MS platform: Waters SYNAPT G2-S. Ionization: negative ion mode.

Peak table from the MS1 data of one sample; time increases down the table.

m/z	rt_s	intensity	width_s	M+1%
445.169	318	4.5e2	40	-
387.236	318	3.7e2	28	-
254.925	318	3.5e2	45	-
304.914	318	3.4e2	92	-
317.879	318	2.4e2	49	-
403.159	322	1.5e3	15	-
425.143	322	1.3e3	20	-
289.067	322	1.3e3	40	-
413.217	322	1.2e3	12	-
339.017	322	1.0e3	15	-
289.885	322	5.2e2	56	-
243.879	322	4.6e2	73	-
384.934	322	4.1e2	56	-
427.121	322	3.6e2	45	-
180.973	326	9.0e2	28	-
409.146	326	8.4e2	41	-
316.947	326	7.9e2	53	-
205.086	326	6.9e2	25	-
186.929	326	3.7e2	48	-
471.146	326	3.4e2	23	-
375.202	326	1.9e2	28	-
507.146	330	1.3e3	16	-
195.913	330	8.6e2	60	-
289.106	330	4.6e2	40	-
265.144	330	3.8e2	40	-
207.931	330	3.4e2	36	-
167.918	330	2.2e2	32	-
274.111	335	1.9e3	16	-
349.202	335	1.3e3	23	-
248.960	335	1.1e3	56	-
101.941	335	9.4e2	113	-
242.943	335	6.8e2	88	-
151.923	335	6.0e2	48	-
299.023	335	3.7e2	25	-
397.860	335	3.1e2	43	-
185.118	338	2.0e3	16	-
445.188	338	1.8e3	25	-
235.926	338	1.1e3	61	-
359.079	338	7.5e2	13	-
283.050	338	7.0e2	36	-
310.930	338	5.9e2	60	-
137.097	338	3.2e2	36	-
164.928	338	2.9e2	53	-
504.157	338	2.6e2	32	-
134.061	338	2.6e2	28	-
383.134	343	1.8e3	28	-
471.185	346	1.8e3	25	-
381.118	346	1.4e3	20	-
241.107	346	6.5e2	25	-
333.133	346	6.3e2	28	-
289.165	346	4.7e2	68	-
263.091	346	4.3e2	40	-
357.053	346	3.8e2	33	-
181.086	350	1.8e3	17	-
375.166	350	1.6e3	37	-
397.149	350	8.6e2	37	-
241.109	350	4.2e2	36	-
423.127	355	1.9e3	20	-
449.142	355	1.9e3	37	-
477.138	355	9.4e2	25	-
428.199	355	6.9e2	28	-
543.237	355	6.4e2	49	-
209.119	355	3.7e2	23	-
285.134	358	1.7e3	28	-
398.126	358	1.6e3	24	-
391.160	358	9.3e2	33	-
228.010	358	7.5e2	48	-
255.122	358	5.5e2	25	-
307.116	358	5.2e2	33	-
232.059	358	4.9e2	25	-
531.281	363	1.5e3	37	-
453.137	363	1.2e3	44	-
336.149	363	9.6e2	24	-
445.170	363	7.0e2	40	-
461.202	363	5.2e2	45	-
339.107	366	2.0e3	25	-
375.202	366	1.9e3	20	-
443.154	366	1.4e3	33	-
429.137	366	1.4e3	17	-
454.178	366	1.3e3	17	-
497.200	366	1.3e3	66	-
291.122	366	8.4e2	62	-
217.087	366	6.5e2	37	-
211.097	366	6.1e2	37	-
285.170	371	1.7e3	81	-
284.150	371	1.6e3	29	-
475.159	371	1.1e3	20	-
348.148	371	1.0e3	29	-
479.154	371	9.9e2	32	-
447.127	371	8.4e2	40	-
343.176	371	8.3e2	29	-
291.085	371	7.5e2	24	-
237.149	371	7.4e2	69	-
369.192	371	5.1e2	37	-
612.267	371	4.0e2	68	-
317.197	375	1.5e3	15	-
245.080	375	1.4e3	41	-
359.207	375	9.9e2	20	-
355.176	375	9.5e2	29	-
435.129	375	9.3e2	29	-
458.213	375	6.5e2	32	-
459.187	375	4.8e2	32	-
295.154	378	1.8e3	66	-
437.144	378	1.1e3	20	-
233.081	378	9.1e2	57	-
523.175	383	1.9e3	29	-
257.081	383	1.7e3	41	-
257.175	383	1.6e3	45	-
331.119	383	1.4e3	29	-
414.158	383	1.4e3	20	-
463.123	383	6.7e2	20	-
467.156	383	6.7e2	29	-
293.139	387	1.8e3	25	-
276.126	387	1.7e3	20	-
257.139	387	1.6e3	41	-
259.155	387	1.6e3	57	-
348.185	387	1.4e3	29	-
357.191	387	1.1e3	54	-
155.108	387	1.0e3	34	-
209.118	387	8.4e2	17	-
485.203	387	5.2e2	57	-
131.035	392	2.0e3	22	-
627.336	392	1.9e3	13	-
501.234	392	1.8e3	32	-
533.294	392	1.4e3	37	-
311.150	392	1.4e3	20	-
267.160	392	8.9e2	61	-
374.198	392	8.7e2	42	-
103.004	392	8.7e2	41	-
417.175	395	2.0e3	17	-
485.237	395	2.0e3	49	-
247.095	395	2.0e3	20	-
325.201	395	1.5e3	17	-
162.023	395	1.4e3	37	-
362.163	395	1.3e3	32	-
283.155	395	1.3e3	78	-
387.238	395	1.1e3	20	-
327.217	395	7.5e2	101	-
577.260	400	1.8e3	12	-
367.212	400	1.7e3	20	-
481.169	400	1.7e3	24	-
181.123	400	1.4e3	20	-
458.209	400	1.4e3	25	-
379.211	400	1.1e3	29	-
581.295	400	9.7e2	32	-
272.158	400	6.0e2	69	-
297.171	404	1.9e3	37	-
523.217	404	1.4e3	25	-
343.212	404	1.4e3	66	-
505.169	404	8.8e2	25	-
427.231	404	6.3e2	32	-
435.164	404	6.2e2	20	-
495.183	407	2.0e3	20	-
349.201	407	1.7e3	29	-
301.201	407	1.3e3	32	-
351.216	407	1.1e3	54	-
441.137	407	9.1e2	53	-
281.621	407	9.1e2	37	-
391.232	407	8.4e2	15	-
325.165	407	8.0e2	52	-
283.191	407	7.6e2	62	-
362.198	407	7.1e2	32	-
333.134	407	6.4e2	32	-
485.273	407	5.6e2	52	-
251.165	412	1.9e3	17	-
327.180	412	1.4e3	20	-
411.182	412	1.2e3	20	-
465.178	412	1.1e3	24	-
239.165	412	1.1e3	62	-
519.316	412	8.9e2	40	-
317.196	412	7.7e2	25	-
349.164	412	6.0e2	33	-
429.248	412	6.0e2	32	-
507.183	412	5.2e2	44	-
511.217	415	2.0e3	17	-
329.196	415	1.7e3	33	-
339.180	415	1.4e3	33	-
477.234	415	1.4e3	25	-
351.181	415	1.3e3	37	-
489.197	415	1.2e3	29	-
311.168	415	1.2e3	37	-
309.170	415	7.9e2	65	-
501.269	415	6.9e2	42	-
402.194	420	1.3e3	20	-
287.186	420	1.2e3	25	-
405.249	420	9.2e2	17	-
225.069	420	8.5e2	45	-
463.197	420	6.7e2	25	-
355.211	420	6.4e2	45	-
503.284	420	6.1e2	37	-
305.138	420	5.4e2	40	-
475.289	420	4.6e2	32	-
299.186	424	1.9e3	44	-
341.196	424	1.8e3	17	-
288.618	424	1.5e3	24	-
211.133	424	1.4e3	24	-
311.186	424	1.0e3	57	-
441.247	424	7.7e2	40	-
475.217	424	7.5e2	20	-
326.195	424	6.1e2	37	-
